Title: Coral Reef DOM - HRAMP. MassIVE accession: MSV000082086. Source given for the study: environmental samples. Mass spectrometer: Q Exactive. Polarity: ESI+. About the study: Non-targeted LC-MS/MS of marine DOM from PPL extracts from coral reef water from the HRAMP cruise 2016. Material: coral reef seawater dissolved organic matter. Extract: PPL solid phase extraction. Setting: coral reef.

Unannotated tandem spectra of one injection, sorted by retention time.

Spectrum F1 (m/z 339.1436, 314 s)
339.1418[100]
321.1694[31]
321.1326[46]
303.1586[30]
303.1218[31]
293.1381[24]
275.1276[42]
257.1165[27]
247.1326[23]
229.1222[31]
215.1072[22]
201.1275[21]
187.1117[23]
159.1170[23]

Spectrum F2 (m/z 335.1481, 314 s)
335.1474[100]
317.1749[15]
317.1385[29]
299.1635[11]
299.1273[13]
289.1433[23]
271.1325[24]
243.1374[18]
229.1221[15]
187.1120[12]
171.1166[11]
161.0962[13]
159.1171[11]
145.1010[11]

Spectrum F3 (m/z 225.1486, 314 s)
225.1484[27]
207.1379[97]
167.1066[8]
151.0753[11]
149.0960[5]
139.1117[5]
125.0960[7]
123.1167[60]
123.0804[11]
121.1011[9]
109.1012[6]
107.0855[9]
99.0440[6]
85.0285[100]

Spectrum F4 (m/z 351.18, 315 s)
351.1788[100]
333.1696[18]
333.1324[21]
315.1584[12]
315.1215[10]
305.1382[13]
287.1634[10]
287.1274[17]
259.1325[12]
241.1232[12]
175.1118[14]
157.1011[9]
109.0648[10]
95.0491[12]

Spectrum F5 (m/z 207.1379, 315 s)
207.1379[49]
189.1273[8]
161.1327[8]
161.0963[13]
151.0756[9]
149.0963[10]
147.1168[14]
147.0804[9]
133.1011[11]
123.1168[40]
119.0855[15]
107.0856[7]
105.0700[9]
85.0285[100]

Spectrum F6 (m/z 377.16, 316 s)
377.1577[100]
359.1490[31]
359.1105[8]
341.1382[11]
331.1536[16]
313.1428[20]
295.1323[11]
285.1485[10]
271.1323[8]
267.1375[11]
253.1230[8]
145.1012[8]
107.0854[8]
95.0493[8]

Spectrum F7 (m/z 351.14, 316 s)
351.1414[100]
333.1696[29]
333.1324[35]
315.1583[19]
305.1374[20]
287.1631[18]
287.1270[22]
259.1323[20]
241.1226[16]
175.1117[22]
171.1168[17]
157.1014[18]
109.0649[18]
95.0491[18]

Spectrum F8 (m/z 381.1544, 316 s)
381.1510[100]
363.1811[28]
363.1435[52]
345.1705[26]
345.1331[33]
335.1488[20]
317.1748[20]
317.1382[41]
299.1271[36]
289.1430[19]
271.1327[33]
257.1173[21]
243.1380[20]
145.1012[19]

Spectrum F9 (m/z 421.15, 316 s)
421.1447[100]
403.1809[34]
403.1372[25]
385.1656[27]
375.1378[13]
367.1536[13]
359.1463[13]
357.1696[24]
357.1323[14]
339.1587[18]
311.1628[15]
311.1273[13]
297.1472[13]
157.1015[13]

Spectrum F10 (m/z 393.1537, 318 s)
393.1514[100]
375.1813[13]
375.1436[34]
357.1711[15]
357.1314[16]
347.1501[18]
329.1751[13]
329.1384[23]
311.1266[14]
301.1426[15]
287.1267[10]
283.1326[19]
255.1380[12]
241.1217[12]

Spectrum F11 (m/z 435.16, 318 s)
435.1579[100]
417.3105[11]
417.1898[12]
417.1453[21]
399.1368[10]
389.1553[8]
373.1594[8]
371.1445[14]
353.1361[10]
325.1404[8]
147.0794[9]
133.1004[9]
95.0493[10]
93.0694[8]

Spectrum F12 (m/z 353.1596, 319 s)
353.1568[100]
335.1484[62]
317.1380[49]
307.1535[27]
299.1272[19]
289.1428[45]
275.1274[21]
271.1323[38]
261.1486[22]
257.1161[22]
243.1379[38]
229.1223[33]
187.1116[19]
159.1168[21]

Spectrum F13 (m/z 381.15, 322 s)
381.1510[100]
363.1812[36]
363.1435[46]
345.1704[36]
345.1327[40]
335.1486[33]
317.1744[26]
317.1380[40]
299.1633[27]
299.1269[40]
289.1432[24]
271.1326[36]
243.1379[24]
229.1225[27]

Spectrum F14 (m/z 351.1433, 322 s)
351.1414[100]
333.1688[18]
333.1321[24]
315.1580[16]
315.1215[14]
305.1373[14]
287.1633[13]
287.1273[19]
259.1326[14]
241.1228[11]
213.1274[10]
171.1167[9]
157.1014[10]
119.0857[10]

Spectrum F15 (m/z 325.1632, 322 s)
325.1620[100]
307.1536[19]
307.1168[11]
289.1428[10]
279.1228[8]
261.1474[11]
261.1122[10]
243.1380[11]
233.1169[9]
219.1010[7]
191.1065[7]
161.0961[7]
159.1171[8]
119.0856[8]

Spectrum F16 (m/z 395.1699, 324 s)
395.1673[100]
377.1599[45]
359.1491[39]
349.1646[20]
341.1385[17]
331.1538[39]
317.1382[17]
313.1423[31]
303.1578[16]
285.1477[24]
271.1323[17]
267.1377[19]
243.1385[18]
187.1116[18]

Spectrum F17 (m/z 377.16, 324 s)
377.1577[100]
359.1873[10]
359.1486[26]
341.1382[11]
331.1540[13]
313.1795[8]
313.1429[18]
285.1483[13]
271.1327[10]
267.1380[10]
253.1237[7]
197.1328[7]
157.1013[7]
109.0649[9]

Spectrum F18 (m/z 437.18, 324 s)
437.1747[100]
419.1695[26]
401.1556[26]
383.1461[11]
373.1659[18]
355.1532[20]
337.1405[12]
327.1561[17]
295.1302[10]
267.1359[11]
197.1310[11]
147.0796[10]
135.0806[12]
83.0491[11]

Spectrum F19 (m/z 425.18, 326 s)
407.1683[77]
389.1591[89]
371.1479[48]
361.1648[100]
343.1546[79]
329.1394[51]
301.1427[52]
297.1484[53]
255.1386[56]
173.0961[51]
135.0804[50]
119.0855[50]
109.0650[50]
107.0858[49]

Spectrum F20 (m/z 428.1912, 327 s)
411.1648[50]
393.1934[24]
393.1532[100]
375.1815[39]
375.1434[60]
365.1602[38]
351.1447[25]
347.1491[62]
333.1323[27]
329.1754[28]
329.1379[54]
319.1530[23]
301.1425[36]
283.1326[24]

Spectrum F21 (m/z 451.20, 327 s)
451.2015[100]
447.3475[31]
433.1917[61]
433.1406[27]
415.1772[44]
397.1652[35]
387.1850[40]
387.1431[30]
369.1326[28]
351.1591[27]
323.1639[29]
313.1425[27]
157.1013[33]
107.0856[30]

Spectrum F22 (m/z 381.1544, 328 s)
381.1511[100]
363.1805[42]
363.1432[55]
345.1704[38]
345.1329[37]
335.1489[31]
317.1744[25]
317.1381[50]
299.1635[30]
299.1273[37]
289.1432[30]
271.1323[37]
257.1167[25]
229.1221[25]

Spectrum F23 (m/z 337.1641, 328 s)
337.1624[100]
319.1542[35]
319.1169[15]
301.1426[17]
291.1589[16]
273.1482[22]
273.1120[12]
255.1382[15]
231.1380[14]
217.1230[12]
173.0964[13]
171.1171[12]
157.1014[14]
145.1012[13]

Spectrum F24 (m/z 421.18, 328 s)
421.1858[100]
403.1786[23]
403.1360[15]
385.1667[10]
375.1849[10]
367.1539[9]
357.1690[16]
357.1366[12]
339.1590[13]
329.1744[11]
311.1264[9]
297.1474[9]
269.1171[9]
109.0648[10]

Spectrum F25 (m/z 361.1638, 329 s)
361.1634[100]
343.1924[6]
343.1553[23]
343.1165[6]
315.1585[13]
297.1472[13]
283.1389[10]
269.1532[9]
255.1382[8]
241.1219[6]
209.1330[6]
195.1163[6]
157.1013[6]
145.1010[7]

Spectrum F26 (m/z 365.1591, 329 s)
365.1563[100]
347.1863[20]
347.1486[44]
329.1743[18]
329.1375[28]
319.1538[28]
301.1427[39]
287.1274[18]
283.1324[24]
273.1479[20]
255.1375[20]
241.1226[16]
213.1278[15]
157.1009[15]

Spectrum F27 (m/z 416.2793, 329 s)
416.2826[100]
398.2694[35]
381.1533[7]
380.2592[4]
363.1457[5]
353.1620[3]
335.1505[5]
317.1394[4]
274.2162[19]
190.1589[17]
188.1435[3]
177.1513[4]
162.1277[4]
138.1277[4]

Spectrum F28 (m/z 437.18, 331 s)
419.1665[100]
401.1559[75]
373.1653[64]
355.1540[64]
345.1698[38]
341.1384[43]
327.1589[46]
295.1319[36]
281.1533[49]
267.1367[44]
145.1012[38]
133.1012[41]
107.0855[45]
93.0701[36]

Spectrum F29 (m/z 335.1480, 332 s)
335.1466[100]
317.1742[15]
317.1378[33]
299.1634[17]
289.1428[17]
271.1685[15]
271.1327[23]
243.1378[18]
235.1693[24]
229.1228[14]
215.1073[12]
183.1167[13]
157.1013[13]
101.0597[16]

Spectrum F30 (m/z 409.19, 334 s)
391.2104[64]
391.1684[83]
391.1269[66]
377.1564[54]
373.1652[100]
355.1530[47]
345.1702[82]
345.1324[54]
327.1590[75]
299.1627[50]
299.1270[47]
267.1370[47]
119.0857[53]
109.0649[50]

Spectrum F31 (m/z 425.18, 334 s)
407.1691[78]
389.1557[83]
361.1648[100]
343.1542[81]
325.1429[51]
315.1586[85]
301.1424[64]
283.1314[51]
227.1069[54]
157.1013[54]
123.0803[53]
109.0649[60]
107.0854[62]
95.0856[59]

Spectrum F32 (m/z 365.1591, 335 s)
365.1568[100]
347.1859[21]
347.1486[36]
329.1743[15]
329.1377[22]
319.1538[21]
301.1427[30]
283.1327[17]
273.1478[18]
255.1376[21]
241.1224[14]
213.1276[14]
159.1169[12]
119.0854[12]

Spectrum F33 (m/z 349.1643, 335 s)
349.1630[100]
331.1917[12]
331.1537[33]
331.1164[14]
313.1426[21]
303.1586[22]
285.1478[23]
271.1324[12]
267.1374[14]
257.1544[15]
243.1375[16]
171.1171[12]
159.1168[12]
157.1012[12]

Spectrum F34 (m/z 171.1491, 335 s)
171.1490[100]
89.0709[70]
83.0856[11]

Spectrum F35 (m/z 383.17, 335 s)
383.1657[92]
365.1604[100]
347.1503[94]
337.1655[55]
329.1389[62]
319.1548[96]
301.1436[90]
287.1283[57]
283.1335[54]
273.1488[66]
259.1326[53]
255.1377[48]
231.1379[52]
107.0854[58]

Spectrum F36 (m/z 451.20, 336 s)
451.1973[100]
447.3420[38]
433.1912[52]
433.1444[38]
415.1744[44]
397.1650[28]
387.1841[36]
369.1705[45]
327.1583[35]
171.1168[25]
147.0803[25]
123.0804[32]
109.0648[28]
93.0698[27]

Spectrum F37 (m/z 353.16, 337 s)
353.1568[100]
335.1848[23]
335.1482[58]
317.1381[45]
307.1532[29]
299.1270[19]
289.1429[44]
275.1278[24]
271.1326[34]
261.1481[29]
247.1330[20]
243.1379[27]
229.1224[27]
187.1117[20]

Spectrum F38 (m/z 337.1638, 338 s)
337.1625[100]
319.1534[45]
319.1169[17]
301.1425[25]
291.1586[20]
273.1484[29]
273.1144[16]
259.1323[16]
255.1378[17]
245.1533[16]
231.1379[16]
217.1228[15]
171.1164[17]
159.1169[17]

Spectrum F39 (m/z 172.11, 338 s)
172.1120[100]
157.0887[72]
148.9770[4]
144.0805[2]
131.0731[2]
130.9666[2]
130.0654[2]
90.0744[10]
90.0681[2]
89.0710[21]
84.0889[3]
83.0857[2]

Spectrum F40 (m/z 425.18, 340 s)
425.1753[100]
407.1678[22]
390.1590[17]
389.1581[29]
361.1650[25]
361.1266[16]
343.1548[27]
329.1383[15]
301.1428[20]
297.1483[18]
217.1227[17]
199.1120[16]
189.0911[16]
173.0964[16]

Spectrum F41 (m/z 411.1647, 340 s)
393.1493[96]
375.1829[65]
375.1403[100]
357.1692[60]
347.1494[93]
333.1329[65]
329.1739[62]
329.1375[99]
301.1425[73]
287.1276[64]
255.1380[79]
171.1168[63]
145.1012[62]
107.0854[66]

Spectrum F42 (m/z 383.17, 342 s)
383.1659[100]
365.1610[81]
348.1529[40]
347.1503[68]
329.1381[41]
319.1549[81]
305.1394[49]
301.1434[74]
273.1491[58]
259.1317[41]
255.1379[49]
173.0962[41]
119.0857[41]
109.0648[45]

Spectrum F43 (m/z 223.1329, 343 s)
223.1321[40]
205.1224[45]
195.1498[24]
181.1223[32]
177.1272[25]
165.0908[20]
163.1118[50]
159.1170[27]
135.1167[23]
125.0961[58]
121.1011[23]
119.0855[26]
107.0855[100]
83.0856[38]

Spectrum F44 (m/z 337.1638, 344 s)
337.1627[100]
319.1538[37]
319.1165[15]
301.1426[22]
291.1589[19]
273.1481[30]
255.1377[17]
245.1539[15]
231.1382[17]
217.1223[13]
213.1277[14]
203.1075[13]
171.1171[14]
157.1014[15]

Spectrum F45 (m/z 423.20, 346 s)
423.2013[100]
405.1988[39]
405.1463[42]
387.1842[34]
359.1858[24]
359.1471[27]
341.1746[26]
313.1427[23]
199.1116[23]
187.1112[22]
135.0805[23]
133.1012[22]
119.0856[22]
93.0701[22]

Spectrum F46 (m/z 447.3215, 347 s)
447.3229[28]
429.3114[100]
212.1646[10]
201.1273[50]
194.1536[12]
173.1323[11]
166.1594[10]
159.1169[41]
159.0806[13]
149.1326[10]
145.0650[23]
131.0855[12]
107.0856[22]
93.0699[10]

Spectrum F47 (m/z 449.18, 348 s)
431.2101[65]
431.1596[100]
413.1586[55]
403.1777[74]
385.1642[57]
367.1544[59]
339.1586[64]
145.1010[63]
135.0806[61]
121.0647[54]
109.1014[56]
109.0648[55]
107.0856[79]
83.0493[59]

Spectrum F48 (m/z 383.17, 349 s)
365.1599[100]
347.1486[88]
329.1375[55]
319.1536[100]
305.1375[55]
301.1420[95]
291.1583[48]
287.1271[48]
273.1478[81]
259.1324[58]
255.1374[52]
119.0855[54]
109.0647[48]
83.0494[52]

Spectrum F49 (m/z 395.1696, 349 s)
395.1661[100]
377.2042[19]
377.1588[54]
359.1852[21]
359.1475[34]
349.1641[19]
331.1535[50]
317.1371[21]
313.1791[19]
313.1422[30]
303.1588[21]
285.1479[26]
271.1324[25]
243.1378[20]

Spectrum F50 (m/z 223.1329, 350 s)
223.1323[69]
205.1223[46]
181.1222[39]
177.1273[27]
163.1117[47]
159.1168[31]
153.0547[34]
135.1167[24]
125.0961[58]
121.1011[23]
119.0855[24]
107.0855[100]
97.0285[19]
83.0857[39]

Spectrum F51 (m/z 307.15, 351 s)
307.1517[100]
289.1791[14]
289.1429[28]
271.1324[14]
261.1479[17]
247.1325[16]
243.1388[18]
229.1217[14]
201.1275[18]
187.1118[13]
173.1323[13]
119.0855[16]
107.0854[14]
93.0700[12]

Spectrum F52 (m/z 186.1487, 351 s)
186.1488[100]
154.1226[33]
137.0961[93]
136.1121[9]
134.0964[14]
119.0855[49]
112.1120[6]
109.1012[75]
100.0757[4]
95.0855[72]
95.0491[3]
93.0699[22]
91.0542[23]
81.0700[6]

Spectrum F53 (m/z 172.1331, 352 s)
172.1333[3]
155.1066[16]
137.0961[7]
119.0855[8]
111.0804[4]
109.1012[100]
95.0855[7]
93.0700[2]
91.0542[3]
85.0650[2]
83.0857[5]
81.0701[4]

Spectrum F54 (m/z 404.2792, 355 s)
404.2805[100]
386.2705[7]
369.1560[3]
351.1446[3]
323.1522[3]
164.1435[3]
163.1353[5]
162.1276[10]
150.1281[2]
128.1070[3]
121.0885[4]
120.0807[3]
119.0854[2]
112.1121[3]

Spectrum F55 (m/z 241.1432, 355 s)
241.1431[38]
223.1327[100]
205.1224[30]
167.0705[42]
127.0753[33]
125.0598[29]
123.0804[35]
121.0647[39]
109.0649[38]
107.0855[30]
97.0649[48]
93.0699[41]
83.0492[54]
81.0701[56]

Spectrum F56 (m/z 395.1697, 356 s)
395.1664[100]
377.1592[47]
359.1855[21]
359.1463[35]
349.1645[26]
331.1536[48]
313.1425[32]
303.1581[19]
285.1477[31]
271.1322[23]
267.1379[23]
229.1222[20]
171.1165[19]
107.0855[20]

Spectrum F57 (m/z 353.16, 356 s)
353.1562[100]
335.1849[27]
335.1479[63]
317.1741[26]
317.1375[45]
307.1530[38]
289.1428[60]
271.1680[26]
271.1323[39]
261.1475[24]
247.1322[26]
243.1375[38]
229.1221[30]
107.0855[24]

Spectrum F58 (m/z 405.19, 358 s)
405.1898[100]
387.1851[15]
387.1353[15]
369.1703[11]
359.1868[8]
359.1486[8]
341.1748[11]
341.1377[8]
327.1591[7]
157.1013[7]
145.1012[7]
119.0857[9]
105.0698[7]
93.0699[7]

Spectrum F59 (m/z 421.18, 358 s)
421.1832[100]
403.1738[24]
385.2056[10]
385.1615[15]
357.1692[18]
339.1586[13]
311.1626[11]
297.1478[12]
283.1685[10]
157.1017[13]
145.1010[10]
121.1011[9]
119.0856[10]
109.0647[10]

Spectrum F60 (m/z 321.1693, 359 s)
321.1677[100]
303.1582[32]
303.1216[17]
285.1478[19]
275.1636[22]
257.1528[25]
229.1583[13]
229.1226[15]
215.1427[14]
201.1271[16]
187.1116[12]
173.1324[12]
159.1168[16]
157.1009[12]

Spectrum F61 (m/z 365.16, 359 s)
365.1565[100]
347.1853[28]
347.1478[34]
329.1745[23]
329.1379[21]
319.1541[22]
301.1791[14]
301.1425[27]
287.1276[15]
283.1323[18]
273.1481[16]
255.1376[16]
241.1218[16]
107.0854[14]

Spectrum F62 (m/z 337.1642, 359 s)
337.1623[100]
319.1900[18]
319.1534[48]
301.1425[29]
291.1584[24]
273.1481[31]
259.1324[15]
255.1375[22]
245.1533[21]
231.1379[16]
227.1431[16]
171.1166[17]
157.1012[19]
145.1011[18]

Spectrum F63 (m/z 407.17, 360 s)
407.1662[100]
389.2040[17]
389.1530[24]
371.1862[12]
371.1452[13]
361.1652[11]
343.1909[13]
343.1539[20]
325.1745[10]
325.1473[10]
315.1581[14]
297.1477[12]
119.0854[11]
109.0648[10]

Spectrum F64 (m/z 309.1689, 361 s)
309.1666[100]
291.1583[32]
291.1223[22]
273.1478[22]
263.1280[15]
245.1539[19]
245.1167[15]
231.1379[18]
217.1226[20]
203.1067[17]
133.1012[15]
119.0856[18]
97.0649[69]
95.0857[15]

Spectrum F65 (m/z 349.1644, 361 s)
349.1627[100]
331.1904[15]
331.1532[36]
313.1791[12]
313.1423[22]
303.1583[27]
285.1481[28]
271.1328[11]
257.1534[17]
243.1371[15]
229.1218[11]
157.1015[11]
119.0856[11]
107.0856[11]

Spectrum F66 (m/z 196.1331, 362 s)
196.1333[66]
178.1227[100]
152.1067[2]
150.1276[4]
150.0912[11]
136.0752[2]
133.0648[3]
122.0963[3]
113.9639[4]
107.0856[3]
105.0700[3]

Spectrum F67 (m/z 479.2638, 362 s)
461.2549[76]
443.2462[34]
255.1013[31]
227.1068[43]
217.0864[27]
209.0965[19]
199.1118[26]
173.0963[27]
155.1067[100]
137.0961[47]
119.0857[19]
113.0960[32]
97.0648[26]
95.0856[23]

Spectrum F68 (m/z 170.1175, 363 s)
170.1176[100]
153.0911[25]
152.1063[2]
142.1226[2]
138.0913[6]
128.9505[3]
125.0962[15]
121.0648[3]
111.0442[12]
96.0444[10]
95.0856[8]
94.0731[3]
93.0699[20]
91.0543[2]

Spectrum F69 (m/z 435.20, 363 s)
435.2060[100]
417.1948[29]
399.1854[20]
389.1595[13]
371.1870[22]
353.1738[14]
159.1169[12]
145.1012[13]
119.0855[12]
109.1013[12]
109.0649[12]
107.0855[12]
95.0855[12]
93.0701[14]

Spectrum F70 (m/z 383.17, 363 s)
366.1612[46]
365.1604[96]
347.1501[100]
329.1389[54]
319.1545[87]
301.1436[85]
287.1281[45]
273.1491[66]
173.0957[44]
159.1167[49]
145.1011[57]
133.1015[48]
123.0808[44]
107.0855[59]

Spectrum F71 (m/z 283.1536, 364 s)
283.1517[67]
265.1428[77]
247.1325[47]
219.1380[100]
205.1226[34]
201.1273[32]
173.1324[33]
165.0909[32]
161.1326[27]
137.0961[28]
135.0804[26]
133.1011[30]
121.1011[31]
107.0856[30]

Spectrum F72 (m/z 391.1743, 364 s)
391.1728[100]
373.2075[11]
373.1641[28]
355.1910[8]
355.1535[11]
345.1704[10]
329.1725[7]
327.1587[13]
309.1473[7]
299.1641[8]
167.0342[9]
149.0233[72]
121.1013[9]
107.0855[7]

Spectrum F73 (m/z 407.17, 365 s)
407.1659[100]
389.2032[17]
389.1530[23]
371.1852[12]
371.1452[12]
361.1646[14]
343.1905[11]
343.1535[17]
325.1764[11]
315.1590[12]
297.1476[12]
283.1323[10]
255.1381[10]
157.1012[10]

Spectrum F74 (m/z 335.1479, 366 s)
335.1465[100]
317.1746[20]
317.1378[23]
299.1639[14]
289.1431[19]
271.1678[17]
271.1355[13]
243.1378[16]
229.1222[12]
171.1171[10]
159.1171[13]
157.1016[9]
145.1013[10]
119.0854[10]

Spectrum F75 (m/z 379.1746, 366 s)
379.1730[100]
361.1637[36]
343.1535[22]
333.1699[15]
315.1584[31]
301.1422[12]
297.1478[19]
287.1637[13]
273.1480[12]
269.1534[17]
255.1376[14]
227.1431[12]
157.1012[11]
145.1014[11]

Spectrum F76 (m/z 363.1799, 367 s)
363.1787[100]
345.1693[31]
345.1320[13]
327.1588[18]
317.1746[12]
317.1385[10]
303.1580[9]
299.1634[16]
299.1263[10]
281.1524[8]
271.1320[9]
257.1534[9]
243.1387[8]
171.1173[8]

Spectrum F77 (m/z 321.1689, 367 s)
321.1677[100]
303.1584[32]
303.1209[14]
285.1479[18]
275.1606[14]
275.1302[12]
261.1476[11]
257.1534[20]
257.1166[10]
243.1386[12]
229.1218[11]
171.1168[12]
145.1011[13]
119.0856[10]

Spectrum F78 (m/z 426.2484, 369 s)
426.2514[42]
408.2383[68]
391.1776[10]
277.1432[10]
249.1483[11]
231.1378[12]
184.0967[15]
161.1325[9]
114.0914[16]
109.0649[9]
97.0649[14]
96.0808[100]
94.0652[14]
79.0545[11]

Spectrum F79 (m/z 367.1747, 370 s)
367.1726[100]
349.1653[71]
331.1541[49]
321.1698[40]
303.1591[58]
289.1435[33]
285.1485[55]
271.1338[29]
257.1535[40]
243.1385[32]
171.1167[30]
159.1171[27]
119.0854[29]
107.0855[29]

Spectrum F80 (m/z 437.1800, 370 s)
419.1628[100]
401.2024[66]
401.1501[58]
373.1596[61]
355.1903[45]
355.1526[48]
327.1596[47]
313.1430[45]
173.0959[49]
159.0805[44]
145.1011[46]
135.0806[46]
119.0854[51]
107.0853[53]

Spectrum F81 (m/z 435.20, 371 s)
435.2012[100]
417.1958[16]
417.1507[18]
403.1744[11]
399.1819[17]
371.1877[20]
353.1747[20]
329.1738[11]
325.1796[12]
161.0960[12]
133.1011[15]
121.1008[11]
109.0648[12]
107.0856[20]

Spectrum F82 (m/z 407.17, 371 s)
407.1661[100]
389.2010[26]
389.1527[26]
371.1865[17]
371.1454[11]
345.1679[11]
343.1912[11]
343.1539[21]
325.1427[11]
315.1580[11]
297.1473[11]
157.1015[14]
107.0854[11]
95.0855[12]

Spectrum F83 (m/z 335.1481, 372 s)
335.1462[100]
317.1741[25]
317.1378[28]
299.1634[14]
299.1272[14]
289.1432[21]
271.1680[19]
271.1327[18]
243.1379[17]
229.1230[12]
183.1167[12]
171.1168[13]
159.1166[13]
107.0855[12]

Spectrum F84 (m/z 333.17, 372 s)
333.1679[100]
315.1581[52]
287.1636[31]
189.1638[39]
165.0909[26]
133.1011[26]
119.0855[49]
109.1013[35]
105.0699[38]
97.1012[40]
95.0855[55]
93.0698[26]
83.0857[37]
81.0700[44]

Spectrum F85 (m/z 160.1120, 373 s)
160.1120[100]
145.0886[22]
144.0808[5]
135.9852[1]
135.0221[1]
132.0806[4]
130.0647[2]
118.0650[14]
113.9637[4]
96.1272[1]
91.0540[1]

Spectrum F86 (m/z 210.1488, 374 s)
210.1489[100]
192.1382[94]
182.1542[6]
168.0768[2]
164.1433[3]
164.1065[2]
154.0861[7]
150.0914[44]
149.0962[2]
149.0835[4]
140.0707[4]
138.0913[2]
136.0757[12]
122.0599[2]

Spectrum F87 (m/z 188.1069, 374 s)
188.1066[18]
173.0835[10]
160.1121[100]
145.0885[10]
118.0651[12]

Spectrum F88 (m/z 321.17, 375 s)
321.1677[100]
303.1583[26]
303.1213[10]
285.1481[14]
275.1636[11]
257.1530[15]
243.1380[13]
229.1220[9]
215.1433[9]
197.1326[9]
171.1169[9]
159.1169[10]
119.0856[9]
107.0857[9]

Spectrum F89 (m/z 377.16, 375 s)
377.1570[100]
359.1860[18]
359.1478[25]
341.1721[11]
331.1538[13]
315.1571[12]
313.1794[12]
313.1424[18]
285.1484[11]
267.1378[11]
239.1645[19]
167.1432[32]
129.0546[28]
83.0494[12]

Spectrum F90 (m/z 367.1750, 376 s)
367.1720[100]
349.2006[48]
349.1639[71]
331.1537[60]
321.1698[34]
303.1584[65]
289.1429[31]
285.1478[48]
257.1535[39]
243.1376[40]
187.1115[30]
157.1012[31]
117.0910[66]
107.0855[32]

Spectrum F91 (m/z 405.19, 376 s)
405.1935[100]
387.1793[43]
387.1408[17]
369.1696[27]
359.1851[14]
341.1756[24]
323.1638[12]
295.1684[14]
285.1479[12]
225.1273[13]
135.0806[13]
119.0854[13]
107.0854[13]
81.0701[13]
